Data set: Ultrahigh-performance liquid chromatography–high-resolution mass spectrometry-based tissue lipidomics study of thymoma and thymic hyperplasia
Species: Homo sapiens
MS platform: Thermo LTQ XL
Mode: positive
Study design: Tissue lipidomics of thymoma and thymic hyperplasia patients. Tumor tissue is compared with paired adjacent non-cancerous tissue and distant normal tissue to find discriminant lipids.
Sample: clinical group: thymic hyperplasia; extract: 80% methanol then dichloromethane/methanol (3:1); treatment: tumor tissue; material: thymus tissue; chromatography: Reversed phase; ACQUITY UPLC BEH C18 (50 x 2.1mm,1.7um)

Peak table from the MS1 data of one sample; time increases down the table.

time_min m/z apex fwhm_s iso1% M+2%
15.83 897.751 1.9e4 14 - -
15.83 250.972 7.7e3 56 - -
15.83 138.091 5.8e3 101 - -
15.83 429.387 4.7e3 18 - -
15.84 205.086 1.5e4 48 - -
15.84 918.754 1.4e4 7 50 -
15.84 911.708 1.3e4 20 64 -
15.84 945.829 7.5e3 38 - -
15.84 792.692 7.3e3 11 - -
15.84 339.332 5.5e3 22 - -
15.84 172.152 4.8e3 8 - -
15.86 864.764 4.4e4 28 - -
15.86 870.721 8.8e3 7 - -
15.86 885.693 5.6e3 13 83 -
15.86 962.836 5.1e3 37 - -
15.87 918.811 5.1e4 44 - -
15.87 896.738 2.0e4 19 - -
15.87 863.650 1.1e4 12 55 -
15.87 923.767 1.0e4 5 64 -
15.87 615.742 5.3e3 12 - -
15.87 237.112 5.3e3 52 - -
15.87 393.290 4.7e3 43 - -
15.89 917.798 3.5e4 34 - -
15.89 847.678 1.6e4 10 53 21
15.89 384.323 1.0e4 38 - -
15.89 338.335 7.6e3 11 - -
15.89 914.728 5.6e3 38 - -
15.91 273.254 6.1e3 81 - -
15.92 885.671 3.0e4 15 54 -
15.92 873.693 1.9e4 12 53 21
15.92 889.667 1.5e4 13 65 -
15.92 901.645 1.3e4 14 - -
15.92 645.427 4.4e3 4 - -
15.94 997.326 1.5e4 12 - -
15.94 800.066 6.0e3 9 - -
15.94 863.691 6.0e3 17 - -
15.94 385.342 5.9e3 4 - -
15.94 123.091 5.9e3 33 - -
15.94 850.748 5.3e3 17 - -
15.94 616.077 5.1e3 37 - -
15.94 117.102 5.1e3 19 - -
15.94 186.149 4.5e3 25 - -
15.95 899.708 5.5e4 9 65 14
15.95 922.785 5.2e4 10 62 19
15.95 915.682 4.5e4 8 57 -
15.95 908.748 3.8e4 15 78 23
15.95 865.767 2.3e4 28 - -
15.95 936.773 4.9e3 7 - -
15.95 937.753 4.6e3 7 - -
15.97 994.329 3.5e4 12 90 62
15.97 198.141 1.6e4 22 - -
15.97 338.330 1.5e4 7 - -
15.97 1129.314 1.4e4 12 95 61
15.97 944.770 9.0e3 6 - -
15.97 902.648 7.8e3 15 - -
15.97 830.722 7.2e3 20 - -
15.97 197.027 5.3e3 40 - -
15.99 894.798 7.7e3 23 - -
15.99 887.677 6.6e3 15 - -
15.99 116.107 4.9e3 13 - -
15.99 864.708 4.7e3 7 - -
15.99 137.107 4.5e3 18 - -
16.00 752.675 1.5e4 18 44 -
16.00 802.765 4.6e3 12 - -
16.02 1128.316 1.6e4 12 - -
16.02 324.217 7.6e3 30 - -
16.02 864.696 5.9e3 20 - -
16.02 146.117 4.4e3 21 - -
16.03 384.335 2.6e4 21 - -
16.03 998.325 7.0e3 11 - -
16.03 429.393 6.9e3 56 - -
16.03 899.764 6.5e3 6 - -
16.03 141.113 5.9e3 57 - -
16.03 158.964 5.2e3 29 - -
16.03 1132.314 5.2e3 14 - -
16.03 406.317 5.1e3 8 - -
16.05 778.690 1.5e4 26 67 -
16.05 443.420 1.4e4 79 - -
16.05 429.417 7.5e3 31 - -
16.05 301.141 6.2e3 10 - -
16.05 406.339 5.8e3 5 - -
16.07 485.466 1.8e4 80 - -
16.07 870.568 4.7e3 8 - -
16.07 925.784 4.6e3 5 - -
16.08 771.646 1.2e4 8 45 -
16.08 804.706 1.1e4 20 57 -
16.08 924.766 8.2e3 22 - -
16.08 787.619 6.7e3 7 - -
16.08 430.416 5.4e3 11 - -
16.08 505.435 5.0e3 61 - -
16.08 905.798 4.4e3 10 - -
16.10 813.635 1.9e4 7 56 -
16.10 856.737 1.2e4 9 48 -
16.10 883.755 7.5e3 8 - -
16.10 1181.001 5.7e3 13 - -
16.10 330.264 5.5e3 22 - -
16.11 740.675 3.1e4 17 44 -
16.11 797.663 2.7e4 8 51 -
16.11 925.724 1.1e4 15 68 -
16.11 941.697 9.5e3 8 66 -
16.11 948.802 8.7e3 7 - -
16.11 1182.004 6.8e3 6 - -
16.11 175.163 6.6e3 89 - -
16.11 1185.035 6.1e3 4 - -
16.13 823.678 5.0e4 8 59 12
16.13 839.652 4.0e4 8 47 16
16.13 384.313 5.4e3 16 - -
16.14 384.360 3.0e4 40 - -
16.14 844.699 1.5e4 8 - -
16.14 152.071 9.7e3 10 - -
16.14 158.082 6.2e3 8 - -
16.14 874.790 5.6e3 10 - -
16.14 429.419 5.5e3 20 - -
16.16 919.814 3.2e4 42 - -
16.16 921.829 1.6e4 24 - -
16.16 821.729 1.2e4 11 - -
16.16 790.683 1.1e4 6 - -
16.16 742.681 5.0e3 9 - -
16.16 886.760 4.9e3 7 - -
16.16 948.856 4.5e3 31 - -
16.16 466.399 4.5e3 15 - -
16.18 900.799 1.6e4 4 - -
16.18 384.371 1.1e4 42 - -
16.19 866.780 1.5e4 16 - -
16.19 923.765 8.6e3 9 - -
16.19 213.005 7.1e3 27 - -
16.19 1041.822 6.2e3 11 - -
16.19 868.674 5.7e3 5 - -
16.21 1068.347 2.0e4 9 - -
16.21 946.841 1.3e4 15 54 -
16.21 871.073 4.8e3 7 - -
16.22 900.775 1.3e4 6 - -
16.22 384.325 1.1e4 25 - -
16.22 429.476 1.0e4 14 - -
16.22 224.196 9.1e3 10 - -
16.22 126.054 7.9e3 19 - -
16.22 296.259 6.5e3 33 - -
16.22 217.692 6.3e3 11 - -
16.22 878.719 5.6e3 8 - -
16.22 616.078 5.3e3 13 - -
16.22 280.264 4.9e3 49 - -
16.24 767.693 3.1e4 5 - -
16.24 1069.348 2.8e4 9 65 46
16.24 946.784 2.6e4 9 69 25
16.24 198.145 2.3e4 15 - -
16.24 754.691 2.0e4 19 64 -
16.24 200.013 1.7e4 5 - -
16.24 938.792 1.4e4 10 76 89
16.24 913.724 8.4e3 8 - -
16.24 663.452 8.3e3 23 53 -
16.24 889.776 8.0e3 6 - -
16.24 339.331 7.4e3 14 - -
16.24 360.362 6.7e3 52 - -
16.24 1042.826 6.6e3 9 - -
16.24 176.107 6.5e3 119 - -
16.24 782.711 6.4e3 12 - -
16.24 224.446 6.1e3 9 - -
16.24 111.055 5.1e3 12 - -
16.24 198.226 5.0e3 12 - -
16.24 480.416 4.5e3 6 - -
16.25 896.808 4.4e4 6 38 27
16.25 384.356 3.9e4 34 27 -
16.25 896.730 3.9e4 7 65 20
16.25 384.336 3.4e4 21 26 -
16.25 897.806 3.2e4 8 38 -
16.25 896.825 2.5e4 7 40 49
16.25 198.149 2.1e4 8 - -
16.25 338.327 1.2e4 10 - -
16.25 1067.837 9.3e3 8 57 -
16.25 844.788 8.2e3 7 - -
16.25 368.425 6.5e3 29 - -
16.25 879.743 5.8e3 10 - -
16.25 880.754 5.6e3 4 - -
16.25 902.815 5.4e3 12 - -
16.25 630.418 5.3e3 20 - -
16.25 878.783 5.2e3 16 - -
16.25 330.264 4.6e3 13 - -
16.27 900.792 2.8e4 13 17 -
16.27 121.125 8.9e3 8 - -
16.27 912.774 8.2e3 6 59 -
16.27 915.784 7.6e3 16 - -
16.27 124.039 6.8e3 43 - -
16.27 645.428 5.5e3 12 - -
16.27 198.064 5.4e3 12 - -
16.27 237.112 5.1e3 12 - -
16.27 384.388 5.0e3 11 - -
16.28 429.466 9.1e3 8 - -
16.28 785.662 6.5e3 13 - -
16.28 384.312 5.8e3 9 - -
16.28 190.106 5.1e3 31 - -
16.28 771.646 5.0e3 6 - -
16.28 241.576 4.8e3 8 - -
16.30 804.780 8.0e3 6 - -
16.30 791.675 7.1e3 30 - -
16.30 136.061 6.9e3 26 - -
16.30 453.387 6.4e3 18 - -
16.30 238.095 5.9e3 45 - -
16.30 876.800 5.8e3 25 - -
16.30 896.880 5.5e3 10 - -
16.30 315.528 4.5e3 12 - -
